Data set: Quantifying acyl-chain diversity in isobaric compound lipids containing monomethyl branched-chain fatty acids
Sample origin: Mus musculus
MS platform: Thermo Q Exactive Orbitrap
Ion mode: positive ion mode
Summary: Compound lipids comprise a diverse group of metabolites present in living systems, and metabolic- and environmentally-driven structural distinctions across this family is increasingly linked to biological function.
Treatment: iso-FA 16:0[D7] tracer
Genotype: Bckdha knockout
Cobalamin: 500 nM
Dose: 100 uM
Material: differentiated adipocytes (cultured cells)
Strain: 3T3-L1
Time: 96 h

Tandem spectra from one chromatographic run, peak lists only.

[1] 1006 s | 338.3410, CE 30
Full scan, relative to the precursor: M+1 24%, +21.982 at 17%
peak_list <- data.frame(peak_mz = c(83.0853, 92.0083, 69.0697, 338.3435, 57.0699, 111.1165, 81.0698, 95.0852, 97.1007, 276.1125, 191.2353, 170.1254, 204.7783, 214.9780, 78.0022, 191.0247, 69.0486, 55.0544),
  intensity = c(100, 66, 62, 59, 58, 50, 45, 43, 43, 37, 36, 36, 35, 35, 33, 31, 27, 26))

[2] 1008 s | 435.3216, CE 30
peak_list <- data.frame(peak_mz = c(92.0090, 218.9672, 157.0022, 89.9290, 52.9021),
  intensity = c(100, 80, 67, 59, 49))

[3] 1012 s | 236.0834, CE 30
peak_list <- data.frame(peak_mz = c(236.0830, 159.2139, 185.6980, 127.1201, 94.4331, 129.7822, 124.1898, 120.7895, 114.5599, 70.4438, 61.7476, 50.1947),
  intensity = c(100, 9, 9, 9, 8, 8, 8, 8, 7, 7, 7, 6))

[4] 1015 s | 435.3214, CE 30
peak_list <- data.frame(peak_mz = c(92.0082, 391.7726, 110.0342, 63.9479),
  intensity = c(100, 100, 96, 76))

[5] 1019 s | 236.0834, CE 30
peak_list <- data.frame(peak_mz = c(236.0832, 92.0087, 233.0041, 169.1708, 102.9729),
  intensity = c(100, 9, 7, 7, 6))

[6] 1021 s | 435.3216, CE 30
peak_list <- data.frame(peak_mz = c(92.0086, 167.4225, 397.0836, 299.6624, 127.5127, 137.1565, 58.0952, 91.5545, 77.7491),
  intensity = c(100, 76, 68, 66, 66, 61, 61, 60, 60))

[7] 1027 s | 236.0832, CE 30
peak_list <- data.frame(peak_mz = c(236.0825, 179.6405, 88.8180, 203.0774, 74.6130, 66.8170, 61.0758, 55.1889),
  intensity = c(100, 8, 7, 7, 7, 6, 6, 6))

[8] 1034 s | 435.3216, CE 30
peak_list <- data.frame(peak_mz = c(180.8323, 209.9490, 97.9421, 103.0323, 55.9572),
  intensity = c(100, 96, 94, 92, 88))

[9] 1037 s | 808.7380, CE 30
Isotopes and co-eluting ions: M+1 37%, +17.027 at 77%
peak_list <- data.frame(peak_mz = c(169.9265, 272.1314, 67.9408, 107.1160, 351.3131, 222.1307),
  intensity = c(100, 99, 87, 87, 83, 76))

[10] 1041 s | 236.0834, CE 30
peak_list <- data.frame(peak_mz = c(236.0829, 92.0102, 61.9235, 78.0810),
  intensity = c(100, 7, 6, 6))

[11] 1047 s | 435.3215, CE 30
peak_list <- data.frame(peak_mz = c(92.0096, 362.9433, 89.8768, 147.8952, 109.9379),
  intensity = c(100, 100, 87, 85, 73))

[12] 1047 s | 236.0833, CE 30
peak_list <- data.frame(peak_mz = c(236.0835, 231.9989, 223.1955, 81.8747, 65.9202),
  intensity = c(100, 7, 6, 6, 5))

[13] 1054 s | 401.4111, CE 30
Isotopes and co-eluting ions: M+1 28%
peak_list <- data.frame(peak_mz = c(138.1273, 401.4117, 96.0805, 156.1368, 291.0431),
  intensity = c(100, 14, 7, 6, 4))

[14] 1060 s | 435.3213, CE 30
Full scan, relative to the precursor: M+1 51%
peak_list <- data.frame(peak_mz = c(285.9470, 92.0115, 302.1295, 258.2117, 303.9486, 85.1006, 57.9100),
  intensity = c(100, 93, 91, 90, 89, 83, 74))

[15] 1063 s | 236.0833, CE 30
peak_list <- data.frame(peak_mz = c(236.0823, 215.2625, 233.1421, 115.9256),
  intensity = c(100, 7, 6, 6))

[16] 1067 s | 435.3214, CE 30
peak_list <- data.frame(peak_mz = c(301.9489, 149.0225, 155.0722, 52.0218),
  intensity = c(100, 95, 89, 75))

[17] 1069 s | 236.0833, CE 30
peak_list <- data.frame(peak_mz = c(236.0827, 195.5897, 210.5554, 190.7909, 101.0968, 91.5554, 63.8206),
  intensity = c(100, 8, 8, 8, 7, 6, 6))

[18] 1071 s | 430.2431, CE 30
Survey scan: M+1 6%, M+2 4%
peak_list <- data.frame(peak_mz = c(285.2927, 92.0095, 347.8068, 83.8747, 53.9065, 73.9934),
  intensity = c(100, 86, 86, 75, 71, 71))

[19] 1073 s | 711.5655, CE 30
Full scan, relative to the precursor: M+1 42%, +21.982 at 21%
peak_list <- data.frame(peak_mz = c(184.0728, 86.0962, 472.2605, 412.9081, 436.3831, 308.8435, 92.0107, 543.5342, 240.7408, 67.0325),
  intensity = c(100, 6, 3, 3, 3, 3, 3, 3, 3, 2))

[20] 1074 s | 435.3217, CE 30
peak_list <- data.frame(peak_mz = c(435.3216, 337.3893, 210.8336, 227.7455, 71.0854, 57.0702, 58.0868),
  intensity = c(100, 30, 30, 29, 24, 23, 19))

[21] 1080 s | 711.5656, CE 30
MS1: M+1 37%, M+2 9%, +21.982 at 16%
peak_list <- data.frame(peak_mz = c(184.0727, 92.0107, 86.0962, 315.1478, 688.0061, 437.1563, 189.7824, 251.9093, 290.0370, 94.9944, 217.8818),
  intensity = c(100, 13, 6, 5, 5, 4, 4, 4, 4, 4, 4))

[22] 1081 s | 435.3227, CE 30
peak_list <- data.frame(peak_mz = c(435.3239, 219.1743, 57.0700, 407.3253, 379.2653, 201.1615, 220.0449, 225.0770, 232.0021, 177.8644, 86.0938),
  intensity = c(100, 19, 19, 18, 17, 15, 12, 12, 12, 11, 10))

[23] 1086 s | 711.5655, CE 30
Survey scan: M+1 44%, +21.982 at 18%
peak_list <- data.frame(peak_mz = c(184.0728, 86.0965, 92.0075, 92.0123, 311.8665, 473.5522, 169.8052, 334.7732, 159.1493, 69.9572, 142.1049, 82.8690, 80.9372),
  intensity = c(100, 7, 5, 3, 3, 3, 3, 3, 2, 2, 2, 2, 2))

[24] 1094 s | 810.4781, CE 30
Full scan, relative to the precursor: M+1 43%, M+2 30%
peak_list <- data.frame(peak_mz = c(146.9816, 86.0962, 569.4590, 92.0078, 693.4437, 354.4315, 752.4991, 566.5962, 647.8057, 201.8440, 290.7551, 745.2204, 88.9404, 121.9659, 325.0779, 166.9130, 64.9375),
  intensity = c(100, 61, 49, 42, 33, 31, 30, 29, 28, 27, 26, 26, 26, 24, 24, 23, 21))

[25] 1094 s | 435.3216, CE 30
peak_list <- data.frame(peak_mz = c(359.3727, 379.4062, 56.0120, 234.1691),
  intensity = c(100, 93, 83, 76))

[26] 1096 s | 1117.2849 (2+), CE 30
peak_list <- data.frame(peak_mz = c(569.4527, 752.5157, 693.4431, 547.4698, 570.4593, 753.5231, 694.4573, 439.2180, 688.9149, 682.3505, 208.1603, 358.9160, 231.6207),
  intensity = c(100, 77, 62, 27, 19, 13, 9, 8, 8, 8, 7, 6, 5))

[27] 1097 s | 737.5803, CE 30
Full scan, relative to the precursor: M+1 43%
peak_list <- data.frame(peak_mz = c(184.0730, 86.0963, 124.9995),
  intensity = c(100, 7, 3))

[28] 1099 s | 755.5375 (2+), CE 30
peak_list <- data.frame(peak_mz = c(184.0728, 146.9815, 755.5303, 696.4507, 572.4671, 185.0751, 695.4411, 1169.1945, 386.3902, 550.4794, 697.9343, 174.1315, 513.4756, 140.1744, 131.2733, 128.1442, 111.1092),
  intensity = c(100, 18, 13, 11, 9, 8, 8, 7, 7, 7, 6, 6, 6, 6, 5, 5, 5))

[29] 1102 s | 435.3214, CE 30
peak_list <- data.frame(peak_mz = c(292.9194, 69.7387, 175.1884, 223.6602, 206.5644, 252.6199, 98.2464, 191.1409, 103.2407, 77.2536, 60.5922, 55.2524, 67.6555),
  intensity = c(100, 99, 98, 96, 96, 91, 87, 87, 86, 85, 81, 78, 74))

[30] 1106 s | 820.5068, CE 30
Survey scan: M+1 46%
peak_list <- data.frame(peak_mz = c(146.9812, 569.4521, 549.4885, 547.4719, 354.4059, 86.0961, 568.0240, 761.9543, 587.9828, 229.7800, 481.8954, 391.6978, 296.9026, 403.4638, 286.7720, 146.0171, 180.8854),
  intensity = c(100, 77, 70, 41, 24, 24, 23, 22, 21, 21, 20, 20, 19, 19, 18, 18, 18))

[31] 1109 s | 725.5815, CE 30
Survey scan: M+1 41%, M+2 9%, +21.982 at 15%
peak_list <- data.frame(peak_mz = c(184.0729, 86.0961, 411.3952, 618.4966, 99.0577),
  intensity = c(100, 8, 4, 4, 3))

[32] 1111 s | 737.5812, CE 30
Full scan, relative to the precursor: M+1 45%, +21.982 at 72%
peak_list <- data.frame(peak_mz = c(184.0729, 86.0964, 92.0115, 92.0055, 125.0003, 470.9267, 58.0847, 114.9809, 88.9259, 105.1050, 57.9049),
  intensity = c(100, 9, 7, 5, 4, 3, 3, 3, 3, 3, 2))

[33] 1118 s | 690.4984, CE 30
peak_list <- data.frame(peak_mz = c(184.0730, 185.0769, 86.0962, 124.9995, 549.4799),
  intensity = c(100, 15, 7, 4, 3))

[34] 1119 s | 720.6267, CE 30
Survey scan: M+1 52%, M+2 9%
peak_list <- data.frame(peak_mz = c(184.0731, 185.0763, 86.0962, 186.0778),
  intensity = c(100, 8, 7, 2))

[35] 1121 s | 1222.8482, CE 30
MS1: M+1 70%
peak_list <- data.frame(peak_mz = c(92.0095, 804.7703, 1105.8062, 627.2153),
  intensity = c(100, 34, 34, 29))

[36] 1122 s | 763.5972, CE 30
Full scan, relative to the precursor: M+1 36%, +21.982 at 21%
peak_list <- data.frame(peak_mz = c(184.0728, 86.0961, 736.5159, 125.0002, 227.0105, 299.1819),
  intensity = c(100, 6, 4, 4, 4, 4))

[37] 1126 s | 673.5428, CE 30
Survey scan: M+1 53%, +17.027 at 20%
peak_list <- data.frame(peak_mz = c(88.1117, 92.0103, 450.4864, 511.0501, 214.2080, 120.8462, 105.0774, 71.0028, 159.8961),
  intensity = c(100, 10, 4, 3, 3, 3, 3, 3, 3))

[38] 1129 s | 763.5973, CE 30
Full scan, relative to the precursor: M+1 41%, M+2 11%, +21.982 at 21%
peak_list <- data.frame(peak_mz = c(184.0728, 86.0965, 125.0001, 60.0807),
  intensity = c(100, 7, 3, 2))

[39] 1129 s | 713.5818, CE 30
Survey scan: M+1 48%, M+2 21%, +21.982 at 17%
peak_list <- data.frame(peak_mz = c(184.0730, 86.0963, 124.9991),
  intensity = c(100, 8, 2))

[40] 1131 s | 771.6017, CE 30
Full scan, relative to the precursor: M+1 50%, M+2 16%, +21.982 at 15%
peak_list <- data.frame(peak_mz = c(184.0729, 92.0086, 696.3135, 86.0961, 306.9406, 332.9905, 103.0787, 95.0133),
  intensity = c(100, 9, 4, 4, 3, 2, 2, 2))
